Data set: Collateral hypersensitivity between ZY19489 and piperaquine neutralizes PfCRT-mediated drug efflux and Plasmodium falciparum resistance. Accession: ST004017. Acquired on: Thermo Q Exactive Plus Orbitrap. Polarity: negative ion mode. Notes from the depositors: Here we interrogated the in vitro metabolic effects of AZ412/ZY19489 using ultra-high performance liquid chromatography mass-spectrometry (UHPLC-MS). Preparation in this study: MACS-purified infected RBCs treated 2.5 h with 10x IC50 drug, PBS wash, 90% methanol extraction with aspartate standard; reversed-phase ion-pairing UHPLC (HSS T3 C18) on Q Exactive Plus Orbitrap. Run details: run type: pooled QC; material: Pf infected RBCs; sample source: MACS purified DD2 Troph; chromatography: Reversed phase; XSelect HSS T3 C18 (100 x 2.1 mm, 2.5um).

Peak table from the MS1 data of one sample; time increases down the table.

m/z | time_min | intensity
470.324 | 18.94 | 8.6e4
344.172 | 18.94 | 8.2e4
374.178 | 18.94 | 7.7e4
521.360 | 18.95 | 1.6e5
550.387 | 18.95 | 6.5e4
481.329 | 18.96 | 2.4e5
357.276 | 18.96 | 1.6e5
484.340 | 18.96 | 1.3e5
543.366 | 18.96 | 1.2e5
553.387 | 18.96 | 9.7e4
268.229 | 18.96 | 7.4e4
344.193 | 18.96 | 6.9e4
464.314 | 18.96 | 6.8e4
341.209 | 18.97 | 4.8e5
937.243 | 18.97 | 2.5e5
311.206 | 18.97 | 2.2e5
537.355 | 18.97 | 2.2e5
341.986 | 18.97 | 2.1e5
322.164 | 18.97 | 2.1e5
523.376 | 18.97 | 1.9e5
366.193 | 18.97 | 1.7e5
607.397 | 18.97 | 1.3e5
416.228 | 18.97 | 1.1e5
386.218 | 18.97 | 1.0e5
355.297 | 18.97 | 9.9e4
373.141 | 18.97 | 9.1e4
254.213 | 18.97 | 8.9e4
309.171 | 18.97 | 8.0e4
557.382 | 18.97 | 7.8e4
359.170 | 18.97 | 7.8e4
360.201 | 18.97 | 7.6e4
253.145 | 18.98 | 5.8e5
329.191 | 18.98 | 1.7e5
593.382 | 18.98 | 1.2e5
519.345 | 18.98 | 1.1e5
498.356 | 18.98 | 1.1e5
429.208 | 18.98 | 9.5e4
538.387 | 18.98 | 8.8e4
313.250 | 18.98 | 7.8e4
404.300 | 18.98 | 7.5e4
551.371 | 18.98 | 7.4e4
430.224 | 18.98 | 6.5e4
257.187 | 18.99 | 5.1e5
580.470 | 18.99 | 3.3e5
310.167 | 18.99 | 3.1e5
280.156 | 18.99 | 2.9e5
430.204 | 18.99 | 1.4e5
388.271 | 18.99 | 1.3e5
360.293 | 18.99 | 1.2e5
554.381 | 18.99 | 1.0e5
451.319 | 18.99 | 9.3e4
422.292 | 18.99 | 9.0e4
592.397 | 18.99 | 8.6e4
401.215 | 19.00 | 4.4e5
342.193 | 19.00 | 2.6e5
392.209 | 19.00 | 2.5e5
566.455 | 19.00 | 1.7e5
344.208 | 19.00 | 1.6e5
331.180 | 19.00 | 1.5e5
293.164 | 19.00 | 1.4e5
636.497 | 19.00 | 1.4e5
540.402 | 19.00 | 8.1e4
577.387 | 19.00 | 6.5e4
385.308 | 19.01 | 5.7e5
420.276 | 19.01 | 1.7e5
292.156 | 19.01 | 1.4e5
423.287 | 19.01 | 7.8e4
382.261 | 19.01 | 7.4e4
297.183 | 19.01 | 7.4e4
438.287 | 19.01 | 6.6e4
375.279 | 19.02 | 6.4e5
301.214 | 19.02 | 5.6e5
318.905 | 19.02 | 3.6e5
935.227 | 19.02 | 3.1e5
316.908 | 19.02 | 2.9e5
412.271 | 19.02 | 2.2e5
320.902 | 19.02 | 1.8e5
383.292 | 19.02 | 1.6e5
441.334 | 19.02 | 1.5e5
376.177 | 19.02 | 1.5e5
277.193 | 19.02 | 1.4e5
271.203 | 19.02 | 1.4e5
535.449 | 19.02 | 1.2e5
352.250 | 19.02 | 1.2e5
372.276 | 19.02 | 1.2e5
316.177 | 19.02 | 1.1e5
342.265 | 19.02 | 8.8e4
406.243 | 19.02 | 7.9e4
526.387 | 19.02 | 7.9e4
624.570 | 19.02 | 7.8e4
384.313 | 19.02 | 7.8e4
279.172 | 19.02 | 7.4e4
596.429 | 19.02 | 7.3e4
356.281 | 19.02 | 7.2e4
410.292 | 19.02 | 6.8e4
370.224 | 19.03 | 4.6e5
395.292 | 19.03 | 4.1e5
401.339 | 19.03 | 3.2e5
335.211 | 19.03 | 2.4e5
429.298 | 19.03 | 2.1e5
360.259 | 19.03 | 1.4e5
467.110 | 19.03 | 1.2e5
533.433 | 19.03 | 7.3e4
477.370 | 19.03 | 6.8e4
337.209 | 19.04 | 7.9e4
453.371 | 19.05 | 6.7e5
424.355 | 19.05 | 9.5e4
299.234 | 19.06 | 4.6e5
393.350 | 19.06 | 3.9e5
303.193 | 19.06 | 3.6e5
424.308 | 19.06 | 3.6e5
308.187 | 19.06 | 3.5e5
328.177 | 19.06 | 2.8e5
483.381 | 19.06 | 1.0e5
309.255 | 19.06 | 9.8e4
437.339 | 19.06 | 8.4e4
398.219 | 19.06 | 7.7e4
579.403 | 19.07 | 1.6e5
471.381 | 19.07 | 1.5e5
581.418 | 19.07 | 1.3e5
442.318 | 19.07 | 1.0e5
299.150 | 19.07 | 8.7e4
470.397 | 19.07 | 7.2e4
426.343 | 19.07 | 7.1e4
318.185 | 19.08 | 6.0e5
509.360 | 19.08 | 3.5e5
388.246 | 19.08 | 2.5e5
382.308 | 19.08 | 2.4e5
353.318 | 19.08 | 2.3e5
413.339 | 19.08 | 1.4e5
493.366 | 19.08 | 1.1e5
345.204 | 19.08 | 7.7e4
265.193 | 19.08 | 7.4e4
362.235 | 19.08 | 6.5e4
565.423 | 19.09 | 2.5e5
524.371 | 19.09 | 1.9e5
426.323 | 19.09 | 1.3e5
387.324 | 19.09 | 1.0e5
443.386 | 19.09 | 8.6e4
293.188 | 19.10 | 2.7e5
347.181 | 19.10 | 1.2e5
386.328 | 19.10 | 1.1e5
369.981 | 19.11 | 1.4e5
277.145 | 19.11 | 1.1e5
388.233 | 19.12 | 3.8e5
281.188 | 19.12 | 2.7e5
387.236 | 19.12 | 1.8e5
330.208 | 19.12 | 1.5e5
315.182 | 19.12 | 1.4e5
310.276 | 19.12 | 1.3e5
384.196 | 19.12 | 1.0e5
335.170 | 19.12 | 8.0e4
347.211 | 19.12 | 7.3e4
469.365 | 19.13 | 2.6e5
409.344 | 19.13 | 1.9e5
340.286 | 19.13 | 1.7e5
283.156 | 19.13 | 1.6e5
376.235 | 19.13 | 1.6e5
262.145 | 19.13 | 1.5e5
368.209 | 19.13 | 1.3e5
269.140 | 19.13 | 1.2e5
497.397 | 19.13 | 1.2e5
358.244 | 19.13 | 1.1e5
388.197 | 19.13 | 7.1e4
638.954 | 19.13 | 7.1e4
370.308 | 19.13 | 6.9e4
327.230 | 19.14 | 4.3e5
309.183 | 19.14 | 1.9e5
352.286 | 19.14 | 9.7e4
365.209 | 19.14 | 7.8e4
457.402 | 19.15 | 2.1e5
291.185 | 19.15 | 1.4e5
329.209 | 19.15 | 1.1e5
349.287 | 19.15 | 8.1e4
361.214 | 19.15 | 7.9e4
333.196 | 19.15 | 7.4e4
307.175 | 19.15 | 6.9e4
255.208 | 19.16 | 3.2e5
251.213 | 19.16 | 2.3e5
369.248 | 19.16 | 9.5e4
304.214 | 19.16 | 7.0e4
308.260 | 19.16 | 2.3e5
422.365 | 19.16 | 1.4e5
304.192 | 19.16 | 1.3e5
420.200 | 19.16 | 7.4e4
483.345 | 19.16 | 7.1e4
332.151 | 19.16 | 6.8e4
359.256 | 19.17 | 6.7e5
338.271 | 19.17 | 5.9e5
348.218 | 19.17 | 5.4e5
445.188 | 19.17 | 4.7e5
335.211 | 19.17 | 3.5e5
324.181 | 19.17 | 3.0e5
525.392 | 19.17 | 2.7e5
511.376 | 19.17 | 2.2e5
469.329 | 19.17 | 1.8e5
345.240 | 19.17 | 1.5e5
393.240 | 19.17 | 1.5e5
527.407 | 19.17 | 1.4e5
542.418 | 19.17 | 1.3e5
304.169 | 19.17 | 1.3e5
539.371 | 19.17 | 1.1e5
337.209 | 19.17 | 1.1e5
278.153 | 19.17 | 1.1e5
498.392 | 19.17 | 1.1e5
376.193 | 19.17 | 1.0e5
540.402 | 19.17 | 9.9e4
482.386 | 19.17 | 9.8e4
322.276 | 19.17 | 9.5e4
362.230 | 19.17 | 8.9e4
552.402 | 19.17 | 8.8e4
375.197 | 19.17 | 8.5e4
345.196 | 19.17 | 6.6e4
347.205 | 19.18 | 5.2e5
291.172 | 19.18 | 3.9e5
250.218 | 19.18 | 2.1e5
524.407 | 19.18 | 1.8e5
541.387 | 19.18 | 1.2e5
357.313 | 19.18 | 1.2e5
553.387 | 19.20 | 5.4e5
397.308 | 19.20 | 3.3e5
593.418 | 19.20 | 1.1e5
368.317 | 19.21 | 6.5e5
416.228 | 19.21 | 5.0e5
372.220 | 19.21 | 3.3e5
415.231 | 19.21 | 2.5e5
415.355 | 19.21 | 2.1e5
621.413 | 19.21 | 2.0e5
267.172 | 19.21 | 1.3e5
370.235 | 19.21 | 1.3e5
592.434 | 19.21 | 1.1e5
591.402 | 19.21 | 1.1e5
381.313 | 19.21 | 9.7e4
566.418 | 19.21 | 8.8e4
537.355 | 19.21 | 8.6e4
609.413 | 19.21 | 8.0e4
497.360 | 19.21 | 7.8e4
251.129 | 19.21 | 7.0e4
406.191 | 19.21 | 6.7e4
444.219 | 19.21 | 6.6e4
300.182 | 19.22 | 5.3e5
329.245 | 19.22 | 4.9e5
317.200 | 19.22 | 1.7e5
367.224 | 19.22 | 1.6e5
306.172 | 19.22 | 1.3e5
349.222 | 19.22 | 1.1e5
346.180 | 19.22 | 1.1e5
319.203 | 19.22 | 7.3e4
319.197 | 19.22 | 7.1e4
567.403 | 19.22 | 6.6e4
935.227 | 19.23 | 3.2e5
434.311 | 19.23 | 1.8e5
302.234 | 19.23 | 1.8e5
316.169 | 19.23 | 1.7e5
254.213 | 19.23 | 1.6e5
444.973 | 19.23 | 1.2e5
283.239 | 19.23 | 9.9e4
433.314 | 19.23 | 8.1e4
371.219 | 19.23 | 6.8e4
402.206 | 19.23 | 6.7e4
426.323 | 19.23 | 6.6e4
319.216 | 19.24 | 4.0e5
327.266 | 19.24 | 1.1e5
346.235 | 19.24 | 8.5e4
313.166 | 19.25 | 1.4e5
252.197 | 19.27 | 2.8e5
418.316 | 19.27 | 2.0e5
394.294 | 19.27 | 1.7e5
361.227 | 19.27 | 8.6e4
356.281 | 19.27 | 7.8e4
364.250 | 19.27 | 7.8e4
346.260 | 19.28 | 4.8e5
281.176 | 19.28 | 3.6e5
423.360 | 19.28 | 2.0e5
327.201 | 19.28 | 1.9e5
373.313 | 19.28 | 1.6e5
411.240 | 19.28 | 7.7e4
332.245 | 19.29 | 6.2e5
415.318 | 19.29 | 4.9e5
395.328 | 19.29 | 2.4e5
391.274 | 19.29 | 1.8e5
541.459 | 19.29 | 1.4e5
397.235 | 19.29 | 1.1e5
359.212 | 19.29 | 1.0e5
336.195 | 19.29 | 9.4e4
526.459 | 19.29 | 8.7e4
363.238 | 19.29 | 8.1e4
470.397 | 19.29 | 8.0e4
321.255 | 19.29 | 7.5e4
277.145 | 19.29 | 7.1e4
595.507 | 19.29 | 6.7e4
309.255 | 19.30 | 6.6e5
380.209 | 19.30 | 4.1e5
264.138 | 19.30 | 1.4e5
384.313 | 19.30 | 1.3e5
323.198 | 19.30 | 1.3e5
353.209 | 19.30 | 1.1e5
452.358 | 19.30 | 7.7e4
593.491 | 19.30 | 7.3e4
347.211 | 19.30 | 7.0e4
335.170 | 19.30 | 6.7e4
385.235 | 19.32 | 1.5e5
493.365 | 19.32 | 9.2e4
291.208 | 19.32 | 8.2e4
353.281 | 19.33 | 5.6e5
399.251 | 19.33 | 3.2e5
394.224 | 19.33 | 2.9e5
330.185 | 19.33 | 1.7e5
537.391 | 19.33 | 1.4e5
275.187 | 19.33 | 1.3e5
269.140 | 19.33 | 1.2e5
578.418 | 19.33 | 1.2e5
471.344 | 19.33 | 1.1e5
453.334 | 19.33 | 1.1e5
521.360 | 19.33 | 1.0e5
284.151 | 19.33 | 9.9e4
302.190 | 19.33 | 8.8e4
420.276 | 19.33 | 8.5e4
337.222 | 19.33 | 7.9e4
382.297 | 19.33 | 7.9e4
388.227 | 19.33 | 7.7e4
332.183 | 19.33 | 7.6e4
324.238 | 19.33 | 7.4e4
301.250 | 19.33 | 7.3e4
467.350 | 19.34 | 8.7e4
375.206 | 19.34 | 7.5e4
509.396 | 19.35 | 1.4e5
406.243 | 19.35 | 9.4e4
323.234 | 19.36 | 4.2e5
301.222 | 19.36 | 2.1e5
382.308 | 19.36 | 1.7e5
525.391 | 19.36 | 1.6e5
304.156 | 19.36 | 1.3e5
446.014 | 19.36 | 1.2e5
688.951 | 19.36 | 9.6e4
422.364 | 19.36 | 9.4e4
538.386 | 19.36 | 8.1e4
482.386 | 19.36 | 8.0e4
355.252 | 19.36 | 8.0e4
387.251 | 19.36 | 7.5e4
566.418 | 19.36 | 7.3e4
474.286 | 19.36 | 6.7e4
339.302 | 19.37 | 5.5e5
314.234 | 19.37 | 5.1e5
460.030 | 19.37 | 4.9e5
288.218 | 19.37 | 3.1e5
316.249 | 19.37 | 2.9e5
336.303 | 19.37 | 2.8e5
391.978 | 19.37 | 2.4e5
376.235 | 19.37 | 2.4e5
381.240 | 19.37 | 2.3e5
334.180 | 19.37 | 1.7e5
320.200 | 19.37 | 1.5e5
459.033 | 19.37 | 1.3e5
352.190 | 19.37 | 1.3e5
283.203 | 19.37 | 1.3e5
390.212 | 19.37 | 1.1e5
320.187 | 19.37 | 1.1e5
424.355 | 19.37 | 1.1e5
444.054 | 19.37 | 1.1e5
582.486 | 19.37 | 9.9e4
265.145 | 19.37 | 9.8e4
393.975 | 19.37 | 9.6e4
303.229 | 19.37 | 8.9e4
422.010 | 19.37 | 8.6e4
431.256 | 19.37 | 8.1e4
473.396 | 19.37 | 7.8e4
410.219 | 19.37 | 7.3e4
495.381 | 19.37 | 7.0e4
320.182 | 19.37 | 6.7e4
357.240 | 19.38 | 6.2e5
279.208 | 19.38 | 3.8e5
343.225 | 19.38 | 1.4e5
499.412 | 19.38 | 8.4e4
402.250 | 19.38 | 7.2e4
331.180 | 19.39 | 3.8e5
362.217 | 19.39 | 2.5e5
351.230 | 19.39 | 1.9e5
469.365 | 19.39 | 1.8e5
798.724 | 19.39 | 1.2e5
333.177 | 19.39 | 1.2e5
591.402 | 19.39 | 9.4e4
481.402 | 19.39 | 8.7e4
567.402 | 19.39 | 8.3e4
522.355 | 19.39 | 8.2e4
609.413 | 19.39 | 8.1e4
370.188 | 19.39 | 7.8e4
553.386 | 19.39 | 7.7e4
577.387 | 19.39 | 7.3e4
596.501 | 19.39 | 6.8e4
375.279 | 19.39 | 6.6e5
355.224 | 19.39 | 6.2e5
286.203 | 19.39 | 5.9e5
311.975 | 19.39 | 4.7e5
385.308 | 19.39 | 3.6e5
372.240 | 19.39 | 3.2e5
251.177 | 19.39 | 2.8e5
401.215 | 19.39 | 2.7e5
285.219 | 19.39 | 2.2e5
318.229 | 19.39 | 1.9e5
